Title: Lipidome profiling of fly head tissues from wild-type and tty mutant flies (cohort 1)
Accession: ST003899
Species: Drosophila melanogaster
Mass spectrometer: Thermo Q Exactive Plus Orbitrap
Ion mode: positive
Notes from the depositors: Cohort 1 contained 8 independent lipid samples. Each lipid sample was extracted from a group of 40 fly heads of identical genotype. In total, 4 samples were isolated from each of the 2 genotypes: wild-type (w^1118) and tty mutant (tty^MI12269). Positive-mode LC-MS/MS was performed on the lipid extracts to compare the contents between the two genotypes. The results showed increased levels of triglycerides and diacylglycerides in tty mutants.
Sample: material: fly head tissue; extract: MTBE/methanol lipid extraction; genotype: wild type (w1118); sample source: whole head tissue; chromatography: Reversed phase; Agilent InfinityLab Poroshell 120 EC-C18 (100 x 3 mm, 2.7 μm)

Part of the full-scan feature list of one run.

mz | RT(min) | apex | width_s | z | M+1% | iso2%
816.648 | 14.41 | 1.1e6 | 11 | 1 | 49 | 15
759.609 | 14.42 | 1.8e7 | 11 | - | - | -
774.601 | 14.42 | 5.6e6 | 11 | - | - | -
650.535 | 14.42 | 2.7e6 | 11 | - | - | -
832.240 | 14.42 | 2.4e6 | 11 | 1 | 73 | 56
586.541 | 14.46 | 3.2e6 | 9 | 1 | 37 | 9
775.604 | 14.46 | 2.8e6 | 11 | 1 | 26 | 5
758.605 | 14.47 | 3.7e7 | 11 | - | - | -
594.582 | 14.47 | 6.9e6 | 9 | 1 | 46 | 8
760.612 | 14.47 | 4.5e6 | 10 | 1 | 16 | -
576.572 | 14.47 | 1.6e6 | 9 | 1 | 46 | -
313.274 | 14.48 | 3.1e6 | 10 | 1 | 24 | -
600.520 | 14.48 | 1.8e6 | 8 | 1 | 41 | 11
640.588 | 14.48 | 1.5e6 | 10 | - | - | -
612.556 | 14.49 | 6.6e7 | 10 | 1 | 42 | 9
577.519 | 14.49 | 3.7e6 | 11 | 1 | 43 | 8
624.556 | 14.49 | 2.7e6 | 16 | 1 | 42 | -
617.511 | 14.50 | 1.5e6 | 9 | 1 | 43 | 12
339.289 | 14.53 | 3.5e6 | 12 | 1 | 22 | -
595.530 | 14.53 | 1.9e6 | 9 | 1 | 38 | -
782.650 | 14.53 | 7.5e5 | 12 | - | - | -
626.535 | 14.53 | 2.0e7 | 10 | 1 | 41 | 8
906.259 | 14.53 | 1.2e6 | 10 | 1 | 70 | 61
654.567 | 14.53 | 9.1e5 | 8 | - | - | -
638.572 | 14.59 | 1.4e7 | 10 | 1 | 43 | 6
734.607 | 14.59 | 2.5e6 | 9 | 1 | 50 | -
600.557 | 14.59 | 8.6e5 | 11 | - | - | -
652.551 | 14.63 | 1.1e7 | 10 | 1 | 44 | 8
626.571 | 14.63 | 6.1e6 | 10 | 1 | 43 | 9
760.622 | 14.63 | 5.5e6 | 11 | 1 | 49 | 13
746.472 | 14.63 | 1.3e6 | 11 | 1 | 61 | -
361.222 | 14.71 | 8.5e6 | 72 | 1 | 20 | 2
548.504 | 14.71 | 7.1e6 | 7 | 1 | 36 | 6
700.551 | 14.71 | 3.8e6 | 8 | 1 | 48 | 10
640.551 | 14.71 | 3.7e6 | 6 | 1 | 42 | 8
378.249 | 14.71 | 3.3e6 | 55 | 1 | 21 | -
678.567 | 14.71 | 3.0e6 | 6 | 1 | 46 | 9
666.567 | 14.71 | 1.9e6 | 12 | 1 | 44 | -
371.316 | 14.71 | 1.8e6 | 48 | 1 | 22 | -
628.552 | 14.71 | 1.7e6 | 11 | 1 | 46 | -
